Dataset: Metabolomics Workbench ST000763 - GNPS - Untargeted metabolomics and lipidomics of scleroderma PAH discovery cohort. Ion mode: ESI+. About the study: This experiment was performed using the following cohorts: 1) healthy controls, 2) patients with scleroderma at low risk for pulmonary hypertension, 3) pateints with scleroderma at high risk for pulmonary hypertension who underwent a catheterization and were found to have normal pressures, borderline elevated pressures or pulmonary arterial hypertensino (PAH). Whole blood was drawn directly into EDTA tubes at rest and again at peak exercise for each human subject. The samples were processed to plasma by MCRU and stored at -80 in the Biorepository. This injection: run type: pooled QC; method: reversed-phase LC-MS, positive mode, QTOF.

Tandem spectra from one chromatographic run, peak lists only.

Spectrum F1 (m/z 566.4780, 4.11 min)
88.080  2,
88.113  26,
100.111  1,
135.118  1,
147.117  1,
153.054  1,
161.128  1,
165.090  1,
233.221  1,
243.208  2,
251.166  1,
273.260  1,
287.273  1,
293.211  2,
307.234  1,
369.350  49,
391.316  2,
419.355  7,
461.364  7,
479.373  28,
531.430  1,
566.472  100

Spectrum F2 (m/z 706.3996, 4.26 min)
88.077  3,
88.113  16,
184.074  3,
607.323  3,
644.288  1,
646.181  2,
646.268  2,
670.493  1,
689.491  2,
706.394  100

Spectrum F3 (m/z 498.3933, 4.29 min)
83.087  3,
88.116  2,
100.112  29,
111.113  1,
199.076  6,
299.159  7,
344.941  1,
372.975  14,
377.201  1,
378.282  8,
384.996  3,
399.251  28,
413.272  3,
433.070  1,
438.305  2,
442.220  1,
445.409  3,
463.106  3,
463.380  1,
463.413  1,
481.372  3,
498.396  100

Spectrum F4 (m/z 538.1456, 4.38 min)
147.069  2,
190.995  2,
207.031  39,
223.063  89,
265.013  3,
281.051  100,
297.080  13,
299.062  16,
326.954  2,
415.044  5,
415.902  2,
431.051  3,
431.070  6,
460.035  2,
477.900  2,
477.942  2,
503.093  11,
505.096  3,
520.446  3,
521.111  32,
521.143  3,
538.142  66

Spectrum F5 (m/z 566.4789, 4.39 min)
88.113  11,
100.112  5,
171.061  4,
233.095  3,
333.319  3,
379.356  20,
381.332  30,
389.337  3,
407.351  7,
414.325  3,
421.366  33,
431.345  5,
432.349  4,
449.359  13,
467.368  5,
467.388  4,
479.364  7,
531.468  7,
548.391  4,
549.348  4,
549.476  3,
566.485  100

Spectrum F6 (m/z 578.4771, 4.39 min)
81.073  1,
100.112  3,
245.227  1,
263.237  3,
279.231  4,
281.233  2,
293.247  2,
321.283  2,
377.334  2,
405.374  2,
413.382  2,
417.374  4,
419.356  7,
461.362  7,
477.401  2,
479.378  22,
525.465  9,
527.230  1,
543.474  26,
560.492  1,
561.361  1,
561.486  100

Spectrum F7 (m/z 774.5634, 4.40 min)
184.073  22,
756.552  83,
774.557  100

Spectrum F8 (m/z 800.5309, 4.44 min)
184.072  21,
185.077  2,
392.284  1,
393.289  2,
463.378  1,
688.386  1,
696.506  1,
720.537  3,
740.455  1,
782.566  100

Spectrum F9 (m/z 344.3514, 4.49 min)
88.079  1,
88.113  3,
98.986  11,
100.115  2,
101.117  1,
133.087  1,
152.062  2,
153.074  2,
168.055  1,
174.994  10,
215.026  5,
228.094  2,
233.038  4,
251.000  9,
251.047  6,
267.184  1,
285.144  2,
327.011  22,
327.080  90,
327.195  5,
327.210  6,
344.351  100

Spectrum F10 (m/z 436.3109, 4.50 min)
71.088  3,
149.023  61,
167.031  6,
167.039  2,
230.000  2,
261.148  3,
261.163  2,
275.160  3,
279.158  12,
281.129  2,
293.178  3,
324.227  4,
352.254  2,
363.099  3,
374.267  8,
374.302  2,
376.291  48,
377.298  2,
391.283  64,
419.165  100,
419.264  2,
419.320  12

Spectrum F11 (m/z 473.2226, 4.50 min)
117.010  2,
129.010  1,
147.020  14,
147.117  4,
159.020  2,
165.031  5,
210.992  4,
215.083  1,
225.068  1,
229.002  5,
287.024  1,
305.033  7,
361.097  13,
387.148  2,
417.159  100,
473.222  44

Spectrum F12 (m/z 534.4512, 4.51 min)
87.065  8,
88.115  8,
100.106  13,
100.114  35,
244.998  13,
272.213  7,
355.280  8,
357.066  28,
362.206  12,
397.051  42,
418.158  17,
427.090  26,
433.151  88,
433.167  52,
435.346  100,
439.128  39,
452.376  35,
474.290  14,
474.332  45,
517.236  33,
517.361  14,
534.446  88

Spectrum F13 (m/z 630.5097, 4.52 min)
100.114  21,
177.111  1,
397.208  11,
531.264  1,
531.287  1,
589.385  14,
612.421  1,
613.436  5,
613.463  12,
630.507  100

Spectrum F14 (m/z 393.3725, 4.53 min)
57.072  6,
67.058  10,
69.072  3,
71.087  5,
72.090  5,
81.071  4,
100.113  4,
109.102  64,
121.027  3,
149.024  84,
150.025  72,
151.029  49,
167.033  9,
168.037  8,
169.037  14,
262.158  8,
263.151  3,
267.273  5,
280.162  10,
281.165  10,
310.155  9,
393.372  100

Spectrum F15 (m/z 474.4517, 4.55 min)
57.072  1,
117.010  2,
129.010  1,
147.020  12,
147.117  3,
148.023  3,
148.120  2,
159.020  2,
165.031  5,
166.034  1,
210.991  3,
229.000  5,
230.006  1,
305.034  3,
306.037  3,
361.095  5,
362.100  9,
362.196  1,
388.152  1,
417.159  27,
418.163  100

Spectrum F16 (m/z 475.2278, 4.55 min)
147.020  6,
147.116  2,
148.023  3,
148.120  2,
149.025  2,
165.031  3,
210.992  2,
211.997  2,
229.003  2,
230.008  1,
231.005  1,
305.030  1,
306.036  2,
307.038  3,
335.179  2,
361.095  2,
362.100  4,
363.103  6,
417.159  7,
418.163  27,
419.165  100,
475.228  67

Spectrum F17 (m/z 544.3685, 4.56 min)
83.086  6,
100.113  47,
124.997  1,
128.074  1,
167.997  1,
184.066  2,
184.077  1,
227.082  3,
237.017  4,
255.054  2,
417.158  5,
461.204  3,
484.116  2,
484.227  3,
509.339  8,
509.406  4,
526.474  5,
527.105  3,
527.341  3,
544.371  100

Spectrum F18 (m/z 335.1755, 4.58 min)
57.073  3,
149.023  5,
159.079  2,
175.029  3,
193.041  7,
205.039  2,
213.166  5,
215.146  8,
223.053  8,
228.153  2,
243.180  11,
249.111  3,
256.180  2,
256.964  2,
271.204  25,
277.145  5,
279.108  9,
279.124  8,
281.133  6,
283.146  7,
291.145  2,
335.180  100

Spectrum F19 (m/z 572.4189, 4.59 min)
55.058  1,
57.075  1,
100.113  9,
215.137  1,
223.053  1,
249.068  1,
271.206  2,
271.230  1,
279.115  3,
305.029  2,
305.140  2,
335.172  7,
335.194  1,
361.098  6,
361.191  7,
417.158  31,
417.252  7,
451.361  1,
473.228  1,
473.316  13,
507.245  1,
572.426  100

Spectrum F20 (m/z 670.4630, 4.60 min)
119.086  6,
385.294  4,
387.190  1,
487.343  6,
509.202  1,
588.395  1,
588.439  8,
621.319  1,
624.309  16,
625.305  11,
625.329  23,
625.376  3,
625.413  18,
628.340  8,
629.323  28,
629.345  8,
670.463  100

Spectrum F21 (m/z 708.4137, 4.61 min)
88.076  3,
88.113  30,
509.184  1,
565.243  1,
621.310  12,
706.146  2,
708.405  100

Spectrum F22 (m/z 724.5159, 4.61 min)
100.114  9,
101.117  2,
102.092  3,
102.128  36,
103.087  4,
103.132  11,
104.071  3,
104.109  2,
119.087  2,
184.072  13,
454.124  3,
566.243  4,
621.307  6,
622.310  19,
623.316  70,
624.310  2,
625.320  4,
625.402  6,
667.190  3,
667.224  3,
683.229  100,
707.386  2

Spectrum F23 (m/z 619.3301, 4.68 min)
184.075  11,
431.150  100,
509.178  54,
565.241  83,
602.345  30

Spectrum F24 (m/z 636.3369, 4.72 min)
184.076  2,
265.096  6,
281.093  4,
321.162  4,
337.150  20,
337.175  2,
421.089  1,
451.104  1,
453.118  2,
509.183  6,
533.333  4,
565.254  8,
589.265  8,
589.284  5,
619.257  7,
619.298  100,
621.278  2,
621.307  41,
621.340  5

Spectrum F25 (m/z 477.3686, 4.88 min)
59.063  43,
213.166  2,
215.144  4,
223.058  5,
271.206  5,
279.119  11,
311.148  4,
314.270  3,
335.176  15,
335.190  5,
361.096  6,
394.199  2,
394.225  6,
403.362  4,
417.161  48,
417.279  3,
417.337  3,
435.350  2,
445.368  7,
459.429  4,
460.290  3,
477.368  100

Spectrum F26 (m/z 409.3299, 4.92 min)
57.073  7,
71.088  10,
149.023  45,
150.026  28,
151.073  10,
163.075  9,
165.092  16,
167.036  15,
177.091  11,
191.108  6,
201.132  6,
205.121  7,
229.156  6,
251.161  12,
279.192  12,
280.160  7,
293.208  7,
303.233  9,
321.242  8,
355.302  9,
392.291  26,
409.334  100

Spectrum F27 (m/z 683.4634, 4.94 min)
59.063  5,
59.071  1,
264.263  1,
265.275  1,
336.177  2,
337.178  2,
384.251  1,
454.131  1,
510.184  3,
511.174  1,
511.190  2,
567.249  3,
567.275  1,
584.373  1,
610.270  5,
610.308  1,
622.316  4,
623.313  27,
623.441  8,
666.334  4,
683.465  100

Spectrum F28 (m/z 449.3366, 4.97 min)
59.063  57,
84.086  1,
100.113  1,
127.083  2,
350.184  1,
350.338  11,
366.211  4,
414.390  2,
431.388  3,
449.336  100

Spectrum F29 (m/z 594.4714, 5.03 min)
83.088  3,
88.110  1,
100.113  25,
104.108  1,
133.060  1,
133.103  1,
165.087  1,
217.200  1,
381.317  3,
391.359  3,
445.361  5,
487.045  1,
577.488  2,
577.511  3,
594.474  100

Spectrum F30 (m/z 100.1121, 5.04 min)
53.042  5,
54.892  1,
55.058  100,
83.087  74,
100.114  64

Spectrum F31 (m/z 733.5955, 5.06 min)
184.073  29,
657.532  1,
675.541  100,
733.591  17

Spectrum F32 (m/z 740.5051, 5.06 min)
88.114  34,
184.073  21,
359.250  11,
385.289  11,
415.270  19,
519.367  18,
616.400  17,
616.413  25,
617.409  14,
638.441  46,
639.448  26,
640.302  12,
640.470  12,
680.485  12,
680.528  9,
680.553  33,
681.434  9,
681.490  12,
697.517  100,
698.528  77,
699.510  12,
722.505  52

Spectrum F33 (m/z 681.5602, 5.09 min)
59.063  1,
223.049  1,
468.475  3,
474.459  1,
474.470  1,
492.473  1,
498.483  14,
509.179  2,
565.237  2,
621.311  11,
622.310  1,
622.476  35,
639.310  1,
639.333  1,
664.455  1,
681.552  100

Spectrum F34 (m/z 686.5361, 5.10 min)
86.101  1,
125.002  1,
184.072  34,
440.794  3,
474.468  3,
492.477  5,
514.459  26,
587.336  1,
627.438  3,
638.408  2,
638.448  40,
645.298  2,
656.981  4,
675.538  100,
686.527  43

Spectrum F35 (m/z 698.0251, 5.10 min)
146.983  2,
474.466  3,
514.459  67,
515.463  18,
638.453  100,
639.453  32,
667.891  2,
698.031  15

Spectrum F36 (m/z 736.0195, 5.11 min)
184.075  20,
185.075  6,
444.224  8,
460.274  6,
514.459  8,
515.461  9,
591.463  6,
618.169  9,
638.438  15,
638.460  6,
639.443  11,
675.565  9,
676.543  11,
677.551  68,
678.558  5,
697.522  62,
698.517  23,
698.540  8,
706.002  30,
714.441  7,
715.443  8,
736.017  100

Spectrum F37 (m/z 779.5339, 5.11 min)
146.979  1,
184.072  5,
185.073  1,
507.284  1,
514.461  7,
617.173  2,
617.196  1,
636.393  1,
638.451  19,
697.524  66,
698.531  1,
717.484  1,
719.262  1,
719.295  2,
719.509  1,
721.562  1,
748.492  2,
748.522  2,
761.491  1,
762.442  1,
776.498  2,
779.531  100

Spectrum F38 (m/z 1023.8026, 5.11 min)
184.072  12,
262.248  2,
280.275  4,
514.469  13,
518.462  2,
518.492  6,
519.489  23,
638.427  2,
638.451  9,
639.471  4,
675.545  100,
680.512  2,
697.530  71,
697.580  2,
698.538  10,
778.051  8,
821.529  4,
861.646  2,
1005.654  25,
1023.798  92

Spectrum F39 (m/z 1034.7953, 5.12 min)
514.459  4,
638.449  18,
639.451  2,
644.304  1,
697.524  100,
698.523  4,
1034.794  64

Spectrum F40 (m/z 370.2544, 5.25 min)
71.076  1,
86.096  1,
88.118  1,
97.104  1,
100.110  2,
101.110  1,
118.925  5,
131.082  1,
136.931  2,
142.092  1,
162.946  22,
184.069  4,
222.020  8,
239.141  1,
262.253  15,
264.267  1,
280.264  2,
301.170  1,
353.329  5,
355.252  1,
361.252  30,
370.258  100

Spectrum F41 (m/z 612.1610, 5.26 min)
191.002  4,
207.032  12,
223.064  26,
265.022  4,
266.996  12,
281.050  95,
283.050  2,
297.083  64,
299.065  7,
353.944  2,
355.070  98,
371.096  4,
371.114  2,
373.076  11,
400.973  3,
487.068  4,
505.090  1,
595.106  1,
595.136  26,
612.165  100

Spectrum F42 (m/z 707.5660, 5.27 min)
184.077  1,
494.492  2,
500.475  1,
518.487  1,
524.500  14,
648.490  29,
707.567  100

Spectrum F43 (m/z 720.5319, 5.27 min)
100.113  2,
415.178  2,
500.481  2,
518.490  2,
621.345  100,
690.998  2,
720.530  21

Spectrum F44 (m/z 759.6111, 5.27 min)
184.073  25,
701.559  100,
759.604  23

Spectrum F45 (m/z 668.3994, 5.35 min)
107.048  1,
159.079  8,
163.113  2,
175.012  3,
215.144  7,
231.077  5,
251.113  2,
253.118  8,
271.203  2,
287.141  3,
309.184  6,
365.257  1,
483.192  2,
539.255  11,
595.317  30,
622.337  1,
622.366  2,
623.315  2,
623.348  10,
651.381  100,
668.408  13

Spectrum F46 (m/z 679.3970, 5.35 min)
59.064  41,
184.073  100,
185.075  29,
186.079  13,
621.344  20

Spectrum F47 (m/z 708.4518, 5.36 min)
88.079  10,
88.113  77,
184.073  12,
415.187  9,
494.495  8,
500.482  10,
524.509  8,
525.511  21,
593.502  11,
621.346  100,
649.498  18,
660.365  5,
691.354  15

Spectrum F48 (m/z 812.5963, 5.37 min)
184.072  14,
627.522  4,
703.520  3,
727.502  4,
752.507  1,
753.450  3,
754.536  100,
794.592  4,
812.596  54

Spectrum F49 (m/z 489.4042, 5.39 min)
59.063  16,
97.076  1,
204.982  2,
406.185  2,
431.353  10,
489.404  100

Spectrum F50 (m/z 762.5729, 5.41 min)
184.072  18,
576.510  2,
689.555  2,
704.520  100,
724.540  1,
762.576  51

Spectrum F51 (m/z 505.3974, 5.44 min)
59.063  37,
101.108  1,
165.089  5,
183.117  1,
259.165  1,
272.122  1,
415.229  1,
417.019  5,
445.361  2,
469.367  2,
470.370  7,
487.461  2,
503.787  1,
505.403  100

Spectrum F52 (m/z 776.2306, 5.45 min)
147.066  2,
149.045  1,
184.073  2,
207.032  3,
221.084  2,
223.063  10,
266.998  10,
281.051  26,
297.082  10,
326.965  1,
341.018  23,
355.070  57,
371.101  62,
389.112  4,
415.035  5,
429.088  33,
445.120  36,
503.107  25,
519.138  9,
725.160  2,
741.192  26,
776.230  100

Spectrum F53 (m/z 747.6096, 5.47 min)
184.073  32,
671.550  1,
689.558  100,
747.601  37

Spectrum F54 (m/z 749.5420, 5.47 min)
184.074  13,
185.075  3,
566.489  65,
690.482  100,
690.561  6,
691.563  35,
711.545  4,
719.519  5

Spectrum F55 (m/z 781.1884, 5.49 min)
184.072  64,
185.074  6,
283.047  2,
356.069  3,
357.067  4,
358.071  3,
372.098  2,
373.101  3,
374.098  3,
375.095  2,
431.082  2,
524.159  2,
746.185  5,
779.070  4,
781.188  100

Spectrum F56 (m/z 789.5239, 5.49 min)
184.073  14,
185.074  2,
606.458  2,
648.504  1,
689.562  1,
690.547  1,
727.507  3,
729.197  1,
730.437  3,
730.536  7,
731.540  100,
753.495  1,
758.507  1,
776.522  5,
777.542  1,
787.040  1,
789.527  31

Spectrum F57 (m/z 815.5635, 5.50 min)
184.072  4,
203.150  1,
217.161  1,
219.173  39,
231.168  1,
233.189  15,
362.166  2,
599.497  2,
609.267  1,
625.517  2,
626.523  7,
641.388  1,
728.552  1,
742.476  3,
756.534  7,
757.542  36,
798.486  1,
798.513  4,
798.543  10,
802.505  1,
803.524  1,
815.559  100

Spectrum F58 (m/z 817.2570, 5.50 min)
59.063  8,
179.106  5,
184.073  3,
219.172  10,
220.182  2,
318.190  1,
470.216  2,
470.231  2,
490.297  1,
519.281  1,
582.348  1,
601.505  1,
632.322  1,
652.400  1,
688.417  2,
730.536  11,
744.454  1,
759.555  3,
759.592  3,
800.523  7,
800.554  2,
817.255  100

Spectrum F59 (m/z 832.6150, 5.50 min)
184.072  25,
222.090  2,
503.305  1,
550.338  2,
563.354  3,
576.382  1,
646.441  2,
647.451  12,
649.497  1,
674.438  1,
675.449  2,
676.455  4,
687.482  4,
728.489  1,
731.537  3,
732.537  1,
733.546  1,
750.548  2,
750.581  2,
773.516  2,
774.559  100

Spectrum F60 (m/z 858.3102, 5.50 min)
59.063  2,
100.112  10,
184.077  1,
534.986  1,
573.279  1,
717.442  2,
752.527  1,
776.489  2,
776.517  4,
776.545  1,
800.562  2,
855.957  1,
858.303  100

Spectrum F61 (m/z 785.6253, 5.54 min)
184.074  64,
185.077  6,
219.173  59,
220.177  27,
310.310  52,
361.271  5,
626.536  3,
680.539  3,
686.490  4,
725.555  3,
726.495  3,
727.572  100,
730.549  4,
741.540  5,
749.554  3,
750.539  5,
752.515  4,
754.534  3,
755.527  4,
767.540  8,
767.572  13,
768.559  40

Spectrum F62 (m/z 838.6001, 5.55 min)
184.073  12,
653.547  2,
694.441  2,
753.520  16,
755.535  1,
780.551  100,
838.592  42

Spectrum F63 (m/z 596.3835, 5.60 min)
104.108  1,
104.115  1,
184.076  2,
327.075  5,
355.071  1,
383.122  1,
383.143  7,
429.093  2,
439.199  37,
493.686  4,
495.264  28,
551.327  61,
561.464  2,
596.385  100
